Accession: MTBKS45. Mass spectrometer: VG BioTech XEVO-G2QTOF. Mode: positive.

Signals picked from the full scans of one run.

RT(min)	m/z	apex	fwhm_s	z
10.93	124.087	3.7e2	4	-
10.93	633.419	3.6e2	2	-
10.93	254.251	3.3e2	2	-
10.93	281.245	3.3e2	3	-
10.93	299.201	3.3e2	2	-
10.93	570.459	5.2e2	2	-
10.93	228.196	3.3e2	3	-
10.93	187.128	7.1e2	3	-
10.93	171.137	5.4e2	1	-
10.93	438.382	3.5e2	1	-
10.94	147.932	4.6e2	3	-
10.94	391.288	4.6e2	2	-
10.94	657.292	3.6e2	2	1
10.94	852.541	3.4e2	1	-
10.94	465.376	3.6e2	2	-
10.94	658.506	3.5e2	1	-
10.94	482.411	5.7e2	1	-
10.94	339.348	4.8e2	2	-
10.94	606.251	3.6e2	1	-
10.94	513.359	4.0e2	1	-
10.94	146.981	6.6e2	3	-
10.94	381.239	4.5e2	1	-
10.94	531.371	4.4e2	1	-
10.94	317.213	3.7e2	1	-
10.94	482.395	3.5e2	1	-
10.94	102.092	5.9e2	2	-
10.95	421.355	6.1e2	1	-
10.95	852.550	5.2e2	1	-
10.95	283.264	6.1e2	3	-
10.95	616.404	3.6e2	1	-
10.95	199.181	4.4e2	1	-
10.95	267.173	3.9e2	1	-
10.95	204.143	3.3e2	1	-
10.95	608.267	4.5e2	1	-
10.95	158.098	3.9e2	4	-
10.96	190.960	5.3e2	2	-
10.96	657.290	3.6e2	2	-
10.96	644.493	3.5e2	2	-
10.96	136.020	3.4e2	1	-
10.96	103.077	3.2e2	2	-
